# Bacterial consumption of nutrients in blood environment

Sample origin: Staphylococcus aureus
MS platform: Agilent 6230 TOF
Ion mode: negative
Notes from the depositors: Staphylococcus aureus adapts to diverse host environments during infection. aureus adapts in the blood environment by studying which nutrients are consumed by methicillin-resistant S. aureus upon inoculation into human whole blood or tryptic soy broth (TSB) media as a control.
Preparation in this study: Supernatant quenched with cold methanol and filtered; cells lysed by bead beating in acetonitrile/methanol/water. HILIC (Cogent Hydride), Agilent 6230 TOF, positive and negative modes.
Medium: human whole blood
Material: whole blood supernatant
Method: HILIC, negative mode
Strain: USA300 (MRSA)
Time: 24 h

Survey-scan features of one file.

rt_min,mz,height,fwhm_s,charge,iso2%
3.09,298.040,6.7e3,6,-,-
3.09,634.764,6.0e3,19,-,-
3.10,62.987,2.0e4,112,-,-
3.10,576.804,1.6e4,26,-,-
3.10,200.096,1.3e4,93,-,-
3.10,157.862,1.1e4,53,-,-
3.10,254.976,1.1e4,16,-,-
3.10,439.233,8.9e3,12,-,-
3.10,265.038,8.3e3,18,-,-
3.10,244.064,7.8e3,11,-,-
3.10,243.024,6.9e3,12,-,-
3.10,174.976,6.7e3,15,-,-
3.10,431.126,6.4e3,23,-,-
3.10,247.037,6.0e3,5,-,-
3.12,160.968,1.7e4,51,-,-
3.12,202.016,6.2e3,19,-,-
3.12,1058.962,6.1e3,11,-,-
3.12,1039.678,6.0e3,25,1,-
3.14,250.052,6.2e3,11,-,-
3.15,939.031,1.0e4,16,-,-
3.15,183.025,9.4e3,7,-,-
3.15,362.945,6.4e3,34,-,-
3.17,699.120,1.7e4,14,-,-
3.17,819.073,1.6e4,14,-,-
3.17,270.919,1.2e4,28,-,-
3.17,177.037,6.8e3,28,-,-
3.17,156.865,6.6e3,83,-,-
3.17,251.068,6.2e3,7,-,-
3.19,541.137,2.2e4,17,-,-
3.19,841.054,1.1e4,17,-,-
3.19,1021.655,1.1e4,11,-,-
3.19,659.096,1.0e4,17,-,-
3.19,213.924,9.8e3,34,-,-
3.19,420.128,8.2e3,19,-,-
3.19,175.036,7.3e3,19,-,-
3.19,847.696,6.2e3,40,-,-
3.20,549.166,2.8e4,17,-,-
3.20,721.096,1.7e4,17,1,-
3.20,178.841,1.6e4,120,-,-
3.20,154.965,1.5e4,68,-,-
